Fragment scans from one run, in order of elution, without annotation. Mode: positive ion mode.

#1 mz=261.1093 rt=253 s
idx mass abundance
1 88.0774 13
2 109.0990 7
3 140.9974 5
4 145.0662 4
5 161.9608 5
6 165.0209 5
7 176.1042 3
8 183.1438 8
9 191.0443 8
10 202.1530 6
11 207.0880 12
12 208.0880 6
13 218.0934 4
14 223.0636 6
15 231.0323 5
16 232.9542 6
17 236.9440 8
18 242.2101 10
19 242.9780 6
20 244.1225 5
21 245.2361 4
22 249.0848 6
23 261.1105 100

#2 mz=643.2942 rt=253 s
idx mass abundance
1 87.0465 7
2 89.0628 8
3 103.0394 7
4 115.0619 9
5 124.0860 8
6 133.0903 7
7 144.0792 13
8 166.0873 7
9 168.1071 18
10 175.0957 10
11 221.1367 11
12 235.7949 13
13 245.1651 11
14 265.1657 18
15 292.2413 9
16 299.1682 10
17 321.0954 8
18 351.9865 9
19 358.1848 8
20 371.0786 8
21 385.1830 8
22 387.0080 11
23 430.2225 7
24 435.7487 7
25 440.9766 8
26 442.1332 8
27 442.2373 8
28 450.1438 9
29 488.7652 8
30 513.9350 9
31 518.2537 10
32 582.0790 7
33 603.8437 8
34 632.7460 11
35 640.0262 8
36 643.2943 100

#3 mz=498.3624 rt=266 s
idx mass abundance
1 81.0708 11
2 89.0616 36
3 95.0874 15
4 97.1056 15
5 101.0943 6
6 113.0579 6
7 123.0766 9
8 133.0869 32
9 144.0763 7
10 153.0860 7
11 155.1418 15
12 177.1088 23
13 188.1079 7
14 189.1069 6
15 199.1667 8
16 214.1596 7
17 240.1128 8
18 249.2306 10
19 266.9904 6
20 287.2321 10
21 327.1987 13
22 381.3183 7
23 393.2806 10
24 426.1995 9
25 439.2988 12
26 449.9666 7
27 453.8264 7
28 459.7621 10
29 464.3314 8
30 478.0523 8
31 479.1612 8
32 481.3391 77
33 482.3456 18
34 483.3445 12
35 483.3777 6
36 498.3624 100

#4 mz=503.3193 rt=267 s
idx mass abundance
1 118.0946 4
2 121.1081 6
3 125.0949 5
4 132.1038 4
5 133.0853 5
6 144.0770 5
7 149.0242 4
8 149.1333 5
9 155.1015 5
10 175.1286 4
11 177.0925 4
12 189.1326 5
13 209.1144 5
14 229.1494 5
15 265.1415 5
16 287.1065 5
17 317.2068 5
18 326.1754 4
19 348.1062 4
20 358.2816 6
21 410.2571 6
22 429.8503 5
23 431.1414 5
24 437.0016 4
25 442.1958 5
26 468.2529 4
27 469.3065 4
28 474.2146 4
29 483.3119 5
30 483.3526 12
31 483.9933 4
32 484.3623 6
33 485.3141 4
34 500.3752 4
35 501.3937 8
36 503.3163 100

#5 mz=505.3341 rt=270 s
idx mass abundance
1 111.1195 3
2 119.0827 3
3 146.9852 2
4 171.0178 4
5 177.1133 6
6 190.1201 3
7 201.1599 3
8 213.1077 3
9 232.1423 4
10 236.9342 3
11 247.1654 2
12 250.9730 3
13 275.0966 3
14 279.2064 3
15 280.1561 4
16 285.1784 3
17 287.1408 3
18 306.8487 3
19 347.1479 5
20 366.1223 3
21 369.1221 3
22 392.9578 3
23 393.9451 3
24 404.9065 2
25 435.0146 3
26 439.2719 3
27 447.2063 2
28 449.2125 3
29 456.1685 2
30 461.0039 3
31 468.4444 3
32 491.6513 3
33 497.2678 3
34 503.2845 6
35 503.3244 13
36 505.3375 100

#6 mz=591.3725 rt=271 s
idx mass abundance
1 89.0472 7
2 89.0610 25
3 89.9176 9
4 102.0694 18
5 117.9635 6
6 120.0761 6
7 124.0826 8
8 133.0871 27
9 149.1326 6
10 177.1158 24
11 199.1298 7
12 221.1383 25
13 232.1302 6
14 233.0164 6
15 265.1639 6
16 303.1046 5
17 307.0435 6
18 325.0089 6
19 327.1962 5
20 337.2098 6
21 342.1896 5
22 359.1805 6
23 370.8667 8
24 420.1878 7
25 425.0685 6
26 462.2939 7
27 477.1082 5
28 477.2321 7
29 489.7020 7
30 490.2894 7
31 523.0090 8
32 526.2996 7
33 533.2977 7
34 550.0071 6
35 589.3455 7
36 591.3680 100

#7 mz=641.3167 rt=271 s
idx mass abundance
1 80.0535 21
2 87.0499 12
3 88.9741 11
4 89.0601 100
5 109.1031 11
6 133.0870 87
7 146.0930 27
8 155.0988 33
9 165.9982 14
10 168.1061 33
11 177.1130 15
12 178.1175 11
13 188.1003 22
14 199.1252 16
15 212.1325 11
16 219.1191 11
17 221.1346 44
18 248.8436 10
19 269.1371 11
20 287.1860 10
21 300.1973 16
22 300.9102 11
23 301.1552 51
24 320.1826 10
25 327.2139 15
26 337.1805 12
27 357.0038 11
28 429.1646 10
29 431.1749 18
30 467.2983 14
31 516.2362 91
32 517.2343 21
33 600.9786 10
34 623.3137 11
35 638.4146 17
36 641.3193 32

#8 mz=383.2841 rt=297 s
idx mass abundance
1 85.0413 1
2 98.9813 1
3 103.0497 1
4 147.1232 2
5 171.1027 2
6 171.1390 100
7 172.1417 13
8 173.1478 1
9 183.1014 1
10 187.1271 1
11 193.0466 2
12 241.1891 1
13 261.1464 1
14 266.9920 1
15 274.9679 1
16 283.2102 1
17 312.1221 1
18 341.1782 1
19 343.1359 3
20 344.1316 2
21 350.2252 1
22 365.2545 10
23 366.2631 4
24 381.2211 2
25 381.2524 2
26 381.2845 1

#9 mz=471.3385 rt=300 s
idx mass abundance
1 89.0624 4
2 133.0875 3
3 171.1385 100
4 172.1427 11
5 177.1134 1
6 303.2237 1
7 453.3088 13
8 454.3131 2
9 471.3321 5

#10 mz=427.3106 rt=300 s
idx mass abundance
1 127.1123 2
2 133.0838 1
3 145.0512 2
4 147.0823 2
5 159.0794 2
6 160.8440 2
7 171.1384 100
8 172.1425 13
9 187.1454 1
10 189.0849 2
11 225.1712 1
12 228.1886 1
13 239.9338 2
14 247.1630 1
15 262.1428 1
16 323.1520 1
17 343.1460 2
18 368.2163 1
19 406.4563 1
20 409.1516 1
21 409.2791 18
22 410.2796 6
23 425.2744 2
24 425.3421 1
25 427.3085 4

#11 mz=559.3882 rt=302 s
idx mass abundance
1 89.0616 3
2 109.1042 1
3 133.0849 5
4 171.1389 100
5 172.1415 8
6 173.1455 2
7 177.1136 3
8 215.1626 1
9 239.1520 2
10 303.2132 1
11 415.2646 1
12 541.3552 15
13 542.3604 5
14 543.3669 2
15 559.3911 9

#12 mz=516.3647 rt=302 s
idx mass abundance
1 89.0611 5
2 133.0877 4
3 171.1386 100
4 172.1418 10
5 177.1133 2
6 215.1646 1
7 221.1356 1
8 375.1975 2
9 497.3326 22
10 498.3380 5
11 499.3456 1
12 514.3591 29
13 516.3643 2

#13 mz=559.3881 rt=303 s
idx mass abundance
1 89.0601 5
2 127.1137 1
3 133.0873 6
4 171.1383 100
5 172.1419 13
6 173.1439 2
7 175.1100 1
8 177.1153 3
9 221.1374 2
10 347.2411 1
11 541.3589 16
12 542.3655 4
13 559.3831 13

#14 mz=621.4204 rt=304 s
idx mass abundance
1 167.9379 6
2 186.9632 7
3 212.9156 8
4 227.9279 7
5 228.9149 6
6 229.9231 8
7 243.9416 11
8 245.9366 16
9 246.9190 9
10 247.9300 9
11 248.9179 12
12 254.9252 8
13 267.9404 22
14 269.9381 13
15 274.9365 10
16 288.9292 9
17 289.9436 13
18 290.9294 9
19 292.9228 7
20 309.9570 11
21 311.9478 8
22 321.1485 7
23 329.9574 13
24 331.9539 26
25 349.9649 6
26 351.9613 13
27 393.9707 16
28 413.9776 15
29 433.9877 7
30 455.9830 12
31 457.9854 6
32 475.9955 17
33 477.9899 18
34 540.0073 48
35 558.0176 26
36 621.4189 100

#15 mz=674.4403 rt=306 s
idx mass abundance
1 87.0460 2
2 89.0617 11
3 127.1105 2
4 131.0724 3
5 132.0769 1
6 133.0635 2
7 133.0851 11
8 164.1000 2
9 171.1386 100
10 172.1442 11
11 177.1123 8
12 196.1293 1
13 197.0983 1
14 215.1625 2
15 219.1269 1
16 221.1355 2
17 239.1451 1
18 265.1653 3
19 303.2130 7
20 304.2063 1
21 347.2616 2
22 391.1541 3
23 393.2072 2
24 394.2105 2
25 441.2545 2
26 453.3098 1
27 508.2419 1
28 611.2533 1
29 630.4750 2
30 644.8776 1
31 667.8455 2
32 669.4387 2
33 671.3643 2
34 671.4063 2
35 672.4581 2
36 674.4473 7

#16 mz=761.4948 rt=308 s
idx mass abundance
1 83.0489 7
2 89.0604 16
3 123.0840 9
4 147.0850 10
5 159.1214 12
6 161.1061 8
7 165.0177 8
8 171.1395 100
9 177.1096 14
10 215.1639 13
11 218.9958 7
12 263.1516 7
13 294.1622 9
14 308.0502 8
15 319.2419 7
16 343.1236 13
17 349.1099 13
18 353.2022 13
19 394.3032 8
20 417.1659 7
21 426.1405 10
22 461.3266 9
23 579.3695 9
24 591.9301 7
25 610.0560 9
26 630.6997 9
27 701.4199 10
28 735.2657 7
29 744.6169 8
30 756.9513 8
31 757.4425 43
32 757.8948 15
33 757.9461 14
34 758.4468 28
35 758.9302 13
36 759.3043 15

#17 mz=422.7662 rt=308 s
idx mass abundance
1 87.0436 5
2 89.0574 8
3 123.0546 7
4 127.1104 7
5 133.0847 8
6 133.1028 5
7 139.0642 8
8 141.1273 7
9 143.0669 13
10 168.1336 8
11 171.1358 100
12 221.1418 5
13 232.1319 8
14 240.1496 6
15 241.9924 4
16 243.0476 5
17 256.1850 8
18 276.1508 8
19 294.0782 7
20 337.1232 9
21 349.1377 7
22 356.1275 7
23 357.1224 4
24 373.1287 6
25 374.1383 8
26 393.1381 8
27 394.1944 6
28 395.1324 7
29 407.3145 8
30 409.1497 7
31 412.1683 5
32 414.1641 5
33 416.1665 8

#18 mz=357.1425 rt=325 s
idx mass abundance
1 105.0740 37
2 113.0621 52
3 121.0700 58
4 197.0937 63
5 219.2115 31
6 219.8777 50
7 290.1583 48
8 295.1092 54
9 314.1815 42
10 323.2377 50
11 329.1312 48
12 332.1940 50
13 333.1985 100
14 339.2321 40
15 341.2453 37
16 355.1409 31

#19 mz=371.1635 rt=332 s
idx mass abundance
1 81.0757 9
2 131.0836 8
3 135.0812 7
4 155.1085 7
5 169.1570 7
6 183.0421 8
7 183.1142 6
8 235.1644 5
9 251.1937 8
10 268.2570 7
11 269.1864 7
12 327.1904 6
13 329.1816 6
14 329.2069 6
15 342.1313 7
16 346.2116 10
17 352.2281 5
18 353.3144 6
19 367.6518 5
20 369.3180 9
21 371.1641 100

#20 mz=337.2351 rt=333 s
idx mass abundance
1 85.0682 5
2 99.0820 8
3 117.0697 6
4 121.0663 8
5 125.0860 9
6 169.1257 9
7 189.0927 6
8 211.0397 7
9 230.1262 9
10 296.1695 5
11 318.2499 10
12 335.1720 14
13 337.2354 100

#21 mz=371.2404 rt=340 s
idx mass abundance
1 89.0601 2
2 91.0555 2
3 99.1103 2
4 116.0679 2
5 135.0843 2
6 139.0383 1
7 139.1053 1
8 147.0825 1
9 158.0161 2
10 159.0796 1
11 163.0196 2
12 173.0942 2
13 199.1690 4
14 203.1388 2
15 207.0516 2
16 218.0984 2
17 221.1153 1
18 229.1529 1
19 238.1403 1
20 251.0841 2
21 268.9266 2
22 283.1586 2
23 287.1477 1
24 326.1312 2
25 328.2074 1
26 329.1958 1
27 331.0239 2
28 346.1990 2
29 347.7283 2
30 350.6537 2
31 353.2719 1
32 362.2047 2
33 368.1464 1
34 369.1466 2
35 369.2482 3
36 371.2400 100

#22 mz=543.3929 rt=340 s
idx mass abundance
1 89.0597 3
2 133.0863 4
3 177.1122 2
4 199.1697 100
5 200.1709 11
6 201.1760 2
7 525.3648 14
8 526.3668 6
9 543.3903 7

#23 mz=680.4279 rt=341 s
idx mass abundance
1 89.0620 2
2 507.2793 5
3 561.2724 2
4 677.4744 2
5 680.4280 100

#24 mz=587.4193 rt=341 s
idx mass abundance
1 89.0614 3
2 131.0685 1
3 133.0869 4
4 177.1148 2
5 199.1697 100
6 200.1723 14
7 201.1747 1
8 331.2492 2
9 419.2258 2
10 569.3902 16
11 570.3957 7
12 571.3981 2
13 584.2737 2
14 587.4207 14

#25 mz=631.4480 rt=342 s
idx mass abundance
1 89.0618 7
2 90.0625 2
3 98.9891 1
4 118.0932 1
5 133.0860 6
6 155.0137 3
7 155.0722 1
8 165.0894 1
9 175.1448 2
10 177.1109 4
11 188.0998 1
12 199.1692 100
13 200.1729 15
14 201.1798 2
15 216.8973 1
16 221.1389 1
17 230.2039 1
18 243.1927 2
19 261.2252 2
20 281.0399 2
21 289.1916 1
22 309.1899 2
23 317.0637 1
24 331.2496 4
25 350.3896 1
26 397.6689 2
27 417.0051 1
28 417.8841 1
29 484.3032 1
30 560.1622 1
31 613.3669 2
32 613.4176 11
33 614.4305 4
34 615.3984 2
35 629.3671 1
36 631.4465 12

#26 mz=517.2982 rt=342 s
idx mass abundance
1 118.0920 4
2 119.0894 4
3 121.0920 4
4 127.0798 5
5 133.1034 5
6 150.0155 4
7 159.1127 4
8 166.0911 5
9 175.0214 3
10 184.0737 4
11 184.9830 6
12 188.1526 3
13 197.0055 4
14 199.1746 5
15 203.1840 4
16 209.0713 4
17 232.0534 3
18 240.0745 3
19 247.1374 7
20 249.0880 6
21 257.1716 3
22 277.2206 5
23 342.8106 4
24 363.1690 9
25 373.1688 4
26 383.2874 5
27 410.1274 4
28 434.1632 5
29 447.2174 5
30 459.2861 6
31 461.2448 7
32 462.3593 4
33 514.1748 4
34 514.3877 3
35 515.3561 8
36 517.2974 100

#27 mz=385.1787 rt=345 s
idx mass abundance
1 146.0779 8
2 147.9820 6
3 174.1809 6
4 214.0642 7
5 216.9934 7
6 246.1624 13
7 248.9983 6
8 259.0008 7
9 260.2440 5
10 280.9968 8
11 301.2451 7
12 304.2400 8
13 342.2307 6
14 359.2260 6
15 366.2909 6
16 383.2651 7
17 385.1798 100

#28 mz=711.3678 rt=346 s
idx mass abundance
1 89.0612 8
2 123.1148 10
3 144.0788 8
4 166.0898 11
5 198.1086 11
6 200.1201 9
7 203.0484 9
8 210.1065 8
9 219.1222 8
10 261.8816 8
11 266.1754 9
12 279.1662 9
13 295.2281 10
14 311.2045 8
15 320.1765 16
16 363.2156 10
17 369.1565 11
18 371.1628 100
19 371.2581 8
20 372.1636 11
21 373.1654 11
22 385.1746 35
23 386.1795 41
24 387.1769 12
25 408.0099 12
26 482.1088 12
27 507.2655 10
28 537.2821 10
29 579.2618 13
30 598.3748 15
31 613.3358 8
32 704.0750 10
33 707.8923 9
34 709.3410 16
35 709.5599 8
36 711.3696 22

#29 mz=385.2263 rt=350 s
idx mass abundance
1 93.0705 82
2 109.1039 94
3 117.0936 82
4 133.1037 100
5 175.1338 82
6 177.0946 85
7 202.2265 67
8 209.1498 52
9 213.0273 64
10 343.2129 64
11 350.2449 85
12 360.2375 64
13 368.3060 73

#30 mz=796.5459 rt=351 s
idx mass abundance
1 87.0445 6
2 117.0924 3
3 151.1435 3
4 175.0926 3
5 197.1206 3
6 199.1239 4
7 203.1404 3
8 209.1348 3
9 229.1387 3
10 230.0313 3
11 310.1119 3
12 311.2312 3
13 325.1025 3
14 336.0331 2
15 339.7137 3
16 395.1100 3
17 437.2563 3
18 437.3394 2
19 487.1926 2
20 505.3380 2
21 512.3399 3
22 518.7820 3
23 613.6865 3
24 629.4242 4
25 707.9960 3
26 713.3038 7
27 713.3441 3
28 735.3441 2
29 751.0145 3
30 767.0683 3
31 768.4156 3
32 786.4727 4
33 792.4739 2
34 793.4734 3
35 794.4709 2
36 796.5494 100

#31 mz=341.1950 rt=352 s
idx mass abundance
1 117.0700 6
2 140.1059 7
3 171.0126 5
4 189.2203 11
5 199.0394 12
6 200.0486 5
7 201.1367 5
8 219.9585 8
9 227.0828 7
10 247.2387 7
11 278.2807 6
12 279.2321 5
13 299.1607 5
14 303.1678 6
15 318.1850 8
16 318.8892 7
17 326.2396 6
18 339.2717 5
19 341.1956 100

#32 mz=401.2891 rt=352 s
idx mass abundance
1 109.1045 8
2 113.1019 7
3 116.9718 7
4 163.0314 9
5 179.1750 5
6 183.1370 8
7 198.1017 6
8 222.9742 6
9 257.0438 9
10 311.2997 4
11 355.9569 8
12 398.1791 5
13 399.1814 10
14 399.2810 19
15 399.3398 8
16 399.4102 6
17 401.2844 100

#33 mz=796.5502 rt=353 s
idx mass abundance
1 89.0607 3
2 95.0822 2
3 271.1577 3
4 303.2180 3
5 310.1917 3
6 327.1925 2
7 353.0907 3
8 371.1640 3
9 373.2329 2
10 385.7788 4
11 397.1949 3
12 415.1875 3
13 433.0785 3
14 452.1916 3
15 470.2849 2
16 485.1956 2
17 557.3440 5
18 587.8795 3
19 591.1736 3
20 601.6957 2
21 614.3345 4
22 667.6865 2
23 673.8120 3
24 674.3575 2
25 675.3082 2
26 679.3771 3
27 736.1522 3
28 738.3239 2
29 749.1669 4
30 792.5875 4
31 793.4735 4
32 793.6771 3
33 794.1690 2
34 794.2899 2
35 794.4882 4
36 796.5497 100

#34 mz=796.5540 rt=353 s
idx mass abundance
1 86.1072 5
2 89.0607 13
3 129.0672 6
4 133.0863 7
5 141.1621 5
6 155.0976 6
7 168.1831 5
8 173.0135 5
9 199.1239 5
10 223.1483 4
11 230.1495 4
12 259.1925 4
13 265.1649 4
14 327.0993 4
15 371.1672 4
16 432.7747 5
17 484.7787 5
18 510.6833 5
19 643.3629 6
20 652.8881 5
21 660.3840 5
22 675.3522 7
23 699.4711 5
24 755.4341 5
25 768.2994 4
26 775.5504 5
27 786.9651 4
28 792.5653 17
29 792.8560 5
30 792.9524 4
31 793.4112 4
32 793.4553 7
33 793.5682 16
34 794.5136 4
35 794.5689 8
36 796.5468 100

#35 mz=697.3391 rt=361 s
idx mass abundance
1 89.0624 15
2 133.0910 11
3 147.1217 8
4 149.1264 8
5 166.0912 11
6 177.1118 11
7 256.1619 12
8 276.1575 9
9 299.2623 8
10 335.2326 12
11 359.1882 12
12 371.1581 10
13 395.2621 12
14 404.2505 10
15 440.2491 9
16 455.2512 10
17 517.2846 9
18 533.6685 10
19 539.2808 10
20 571.8186 8
21 575.3400 15
22 576.3286 10
23 576.6716 10
24 577.2876 22
25 578.3170 10
26 584.5698 10
27 635.3427 29
28 636.3425 10
29 637.3116 40
30 637.8161 9
31 638.3370 12
32 657.3250 10
33 659.3168 14
34 688.9826 10
35 695.3653 84
36 697.3449 100

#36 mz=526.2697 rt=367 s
idx mass abundance
1 79.0562 9
2 89.0609 9
3 94.0375 11
4 95.0855 13
5 111.0734 9
6 114.9943 10
7 119.0879 12
8 127.0787 10
9 133.0890 12
10 133.1080 19
11 137.1302 10
12 146.1062 8
13 147.1182 25
14 149.1341 14
15 155.0972 8
16 165.0866 11
17 166.0294 7
18 168.1097 7
19 177.1117 14
20 184.0722 12
21 203.1818 91
22 237.1189 8
23 254.1476 10
24 284.2043 8
25 285.1261 10
26 345.2105 20
27 346.2021 13
28 405.2229 43
29 426.0556 8
30 463.2548 9
31 465.1971 14
32 465.2411 56
33 466.2685 18
34 523.2857 9
35 524.3066 12
36 526.2712 100

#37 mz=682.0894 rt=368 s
idx mass abundance
1 85.1051 19
2 89.0613 65
3 118.0964 19
4 121.0659 36
5 122.0669 20
6 133.0879 85
7 147.0797 17
8 165.0913 17
9 177.1108 29
10 196.1095 18
11 199.1269 19
12 210.1153 22
13 237.1386 16
14 247.2108 15
15 265.1657 24
16 270.8417 14
17 273.2245 13
18 291.2329 16
19 311.7019 14
20 385.1762 22
21 397.2900 15
22 407.2033 20
23 421.2169 14
24 430.2972 14
25 451.2206 18
26 622.3408 13
27 676.3914 18
28 679.4001 31
29 679.4446 16
30 679.9295 20
31 680.1127 21
32 680.4368 100
33 682.0881 54

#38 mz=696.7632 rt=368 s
idx mass abundance
1 87.0463 12
2 89.0621 36
3 121.0647 18
4 133.0871 57
5 146.0949 16
6 158.1074 12
7 159.1191 12
8 165.0930 16
9 177.1105 68
10 235.1331 13
11 247.2067 28
12 255.2103 28
13 256.2127 11
14 263.1424 11
15 276.1525 11
16 289.1905 12
17 291.2313 15
18 298.1693 16
19 315.2324 11
20 316.2333 14
21 397.2332 35
22 398.2404 12
23 460.2730 13
24 517.2777 28
25 575.3259 14
26 577.2974 23
27 579.3088 14
28 637.3236 78
29 638.3273 38
30 663.4763 11
31 691.4262 15
32 693.4741 12
33 694.3737 12
34 694.7781 22
35 695.1173 23
36 696.7635 100

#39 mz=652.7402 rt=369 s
idx mass abundance
1 85.1026 23
2 87.0454 13
3 88.0492 12
4 89.0605 73
5 102.0702 11
6 121.0658 46
7 124.0805 34
8 131.0686 19
9 133.0867 69
10 146.0923 14
11 155.0091 14
12 166.0920 43
13 177.1122 70
14 188.1055 12
15 199.1304 24
16 221.1393 36
17 247.2059 34
18 257.8196 14
19 276.1540 13
20 291.2343 26
21 309.1939 12
22 363.1778 12
23 397.2114 13
24 404.2548 15
25 407.2008 17
26 451.2285 26
27 495.2640 13
28 600.9111 15
29 645.0667 19
30 645.4093 19
31 645.7318 15
32 646.7213 22
33 650.4156 18
34 650.7460 54
35 651.0801 76
36 652.7390 100

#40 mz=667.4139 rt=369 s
idx mass abundance
1 85.1026 21
2 87.0455 15
3 89.0613 86
4 119.0853 10
5 122.0694 11
6 133.0858 48
7 144.0784 15
8 147.0801 10
9 165.0933 22
10 166.0901 19
11 177.1110 24
12 188.1033 10
13 199.1258 12
14 210.1172 10
15 219.1288 11
16 221.1378 11
17 232.1335 16
18 243.1515 12
19 247.2062 13
20 254.1433 12
21 289.0612 9
22 291.2290 23
23 355.7426 10
24 407.2009 19
25 451.2311 14
26 495.2584 20
27 659.7484 22
28 660.0894 19
29 660.4200 12
30 661.7246 9
31 665.4237 29
32 665.6954 10
33 665.7623 30
34 667.4084 100

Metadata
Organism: Homo sapiens
MS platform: maXis impact HD
Extract: 90% ethanol-water
Method: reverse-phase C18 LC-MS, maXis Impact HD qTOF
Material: stool (fecal swab)
Study: American Gut Phase 1 - Metabolomics
